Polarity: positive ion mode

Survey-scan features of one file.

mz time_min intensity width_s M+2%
158.008 4.57 3.1e1 3 -
158.003 4.57 3.9e1 6 -
186.953 4.57 3.9e1 4 -
962.213 4.57 3.4e1 3 -
480.198 4.57 2.8e1 3 -
772.299 4.57 2.6e1 5 -
336.176 4.58 2.0e1 2 -
143.119 4.60 2.4e1 2 -
141.965 4.61 3.5e1 10 -
363.122 4.62 7.6e1 4 -
607.122 4.62 2.8e1 3 -
163.133 4.63 5.9e1 3 -
370.221 4.63 4.8e1 3 -
481.196 4.63 2.9e1 3 -
639.116 4.63 8.1e1 3 -
193.083 4.64 3.4e1 3 -
369.101 4.64 3.4e1 3 -
358.127 4.65 7.1e1 3 -
137.061 4.65 6.0e1 4 -
559.127 4.65 5.0e1 2 -
609.142 4.66 6.9e1 4 -
779.112 4.66 1.8e1 4 -
115.969 4.67 1.8e1 12 -
577.111 4.68 7.1e1 8 -
130.012 4.68 1.7e1 4 -
141.960 4.68 2.7e1 5 -
332.142 4.69 4.5e1 3 -
445.088 4.72 2.2e1 2 -
544.022 4.74 5.5e1 3 -
547.983 4.74 2.6e1 3 -
759.155 4.75 1.5e1 5 -
344.237 4.76 5.9e1 3 -
565.128 4.76 2.5e1 4 -
699.329 4.76 1.9e1 3 -
112.023 4.79 1.8e1 7 -
578.119 4.80 4.4e1 5 -
128.954 4.81 4.9e1 2 -
207.064 4.82 8.3e1 3 -
141.958 4.82 3.4e1 3 -
757.122 4.82 2.3e1 4 -
759.297 4.82 2.0e1 3 -
765.340 4.83 1.6e1 5 -
823.139 4.84 6.9e1 3 -
147.046 4.84 5.4e1 4 -
815.129 4.84 3.3e1 4 -
1655.234 4.85 3.9e1 4 -
428.050 4.85 3.2e1 3 -
1625.214 4.85 5.4e1 2 -
795.084 4.85 4.3e1 4 -
1573.279 4.86 6.0e1 2 -
1512.276 4.86 4.9e1 2 -
565.110 4.86 4.4e1 5 -
798.608 4.86 2.8e1 2 -
1564.205 4.87 3.6e1 3 -
785.133 4.87 3.4e1 5 -
565.123 4.87 3.0e1 7 -
757.147 4.87 1.5e1 3 -
1595.189 4.88 7.1e1 4 -
413.043 4.88 4.6e1 4 -
1263.230 4.88 4.3e1 3 -
1543.292 4.88 4.1e1 3 -
1597.195 4.88 3.4e1 5 -
770.144 4.89 9.0e1 3 -
186.954 4.89 1.7e1 3 -
625.133 4.90 6.9e1 6 -
113.966 4.90 4.3e1 4 -
946.226 4.90 4.1e1 2 -
479.070 4.90 1.6e1 5 -
596.134 4.91 3.7e1 6 -
158.005 4.91 2.3e1 7 -
463.096 4.92 7.7e1 5 -
678.176 4.94 4.0e1 4 -
207.064 4.95 8.4e1 3 -
130.972 4.95 4.3e1 6 -
719.147 4.95 2.8e1 3 -
319.036 4.95 1.7e1 4 -
331.143 4.96 5.4e1 3 -
401.131 4.96 3.8e1 4 -
112.018 4.96 1.9e1 6 -
355.099 4.97 7.3e1 5 -
182.189 4.98 7.0e1 4 -
339.066 4.98 2.2e1 4 -
624.227 4.99 5.1e1 7 -
407.153 4.99 1.9e1 4 -
128.955 5.00 4.3e1 12 -
130.010 5.01 1.5e1 6 -
819.669 5.01 3.8e1 3 -
186.953 5.01 3.0e1 4 -
569.785 5.03 5.9e1 4 -
493.107 5.03 5.6e1 3 -
739.063 5.03 2.2e1 2 -
787.165 5.03 1.5e1 3 -
638.139 5.04 7.1e1 4 -
565.120 5.04 6.1e1 4 -
594.234 5.04 4.5e1 4 -
331.069 5.04 4.2e1 6 -
566.113 5.04 2.9e1 3 -
545.149 5.05 2.1e1 3 -
589.149 5.06 3.9e1 3 -
311.113 5.06 1.6e1 4 -
111.025 5.07 3.2e1 5 -
113.971 5.07 5.4e1 5 -
130.016 5.07 2.1e1 5 -
689.159 5.08 3.3e1 4 -
111.991 5.08 1.5e1 4 -
599.106 5.09 2.6e1 4 -
348.074 5.09 2.2e1 4 -
580.126 5.10 2.4e1 3 -
102.022 5.10 1.6e1 12 -
442.202 5.11 8.7e1 2 -
478.087 5.11 3.4e1 2 -
163.061 5.12 3.3e1 4 -
570.161 5.12 4.4e1 4 -
318.017 5.12 3.7e1 3 -
551.136 5.13 4.3e1 2 -
594.225 5.16 7.0e1 10 -
799.098 5.18 6.3e1 3 -
655.148 5.18 5.6e1 7 -
336.171 5.19 3.2e1 5 -
297.217 5.20 3.3e1 3 -
158.004 5.21 3.6e1 14 -
393.167 5.22 7.2e1 4 -
550.191 5.22 1.9e1 3 -
111.989 5.22 1.8e1 19 -
169.983 5.22 1.6e1 5 -
785.142 5.23 3.1e1 4 -
743.197 5.23 4.2e1 3 -
263.967 5.24 3.6e1 3 -
128.956 5.25 4.3e1 9 -
186.955 5.26 3.0e1 17 -
110.021 5.26 1.6e1 7 -
829.116 5.28 6.7e1 3 -
590.044 5.28 3.0e1 3 -
589.040 5.28 2.8e1 4 -
830.130 5.28 2.4e1 3 -
1011.130 5.28 1.5e1 5 -
1530.169 5.28 8.2e1 2 -
354.079 5.28 6.3e1 4 -
593.028 5.28 1.8e1 2 -
525.089 5.29 7.2e1 4 -
1970.352 5.29 5.9e1 2 -
493.754 5.29 5.7e1 3 -
1017.167 5.29 5.5e1 3 -
592.015 5.29 5.4e1 5 -
1477.254 5.29 5.0e1 3 -
541.088 5.29 1.7e1 4 -
588.044 5.31 7.8e1 6 -
522.217 5.31 5.3e1 4 -
527.116 5.31 1.5e1 3 -
509.094 5.32 3.6e1 4 -
301.060 5.33 7.0e1 3 -
926.178 5.33 3.3e1 3 -
558.034 5.33 3.3e1 5 -
211.091 5.33 1.5e1 4 -
133.103 5.34 6.6e1 3 -
816.139 5.34 2.3e1 3 -
799.109 5.34 1.6e1 3 -
815.146 5.35 5.1e1 5 -
801.155 5.35 3.7e1 4 -
801.170 5.36 3.5e1 4 -
993.232 5.36 3.0e1 3 -
112.025 5.37 1.6e1 5 -
891.241 5.38 2.4e1 5 -
110.023 5.38 1.6e1 6 -
186.952 5.39 3.6e1 4 -
835.199 5.39 8.2e1 2 -
891.006 5.39 3.9e1 5 -
867.210 5.39 2.2e1 9 -
890.249 5.40 3.3e1 12 -
112.021 5.40 1.9e1 5 -
128.953 5.41 4.0e1 7 -
158.008 5.41 3.8e1 4 -
684.148 5.43 5.2e1 2 -
890.503 5.43 4.1e1 15 -
111.023 5.45 4.4e1 44 -
130.012 5.45 1.9e1 6 -
130.970 5.45 5.7e1 40 -
392.242 5.48 4.5e1 2 -
741.162 5.48 3.0e1 5 -
509.116 5.49 5.2e1 3 -
890.749 5.49 3.5e1 3 -
744.158 5.50 7.9e1 3 -
891.001 5.50 2.6e1 8 -
963.198 5.51 4.1e1 5 -
829.121 5.51 4.1e1 2 -
331.069 5.53 6.7e1 4 -
491.094 5.53 5.5e1 3 -
514.113 5.53 4.9e1 3 -
790.075 5.53 4.1e1 3 -
775.135 5.53 3.8e1 3 -
890.256 5.53 3.5e1 6 -
835.195 5.56 8.3e1 3 -
592.158 5.56 3.3e1 4 -
891.013 5.56 2.0e1 5 -
128.957 5.57 4.4e1 12 -
581.150 5.59 2.3e1 4 -
111.986 5.61 2.0e1 11 -
401.144 5.61 2.2e1 4 -
211.089 5.62 1.5e1 4 -
890.514 5.63 2.4e1 7 -
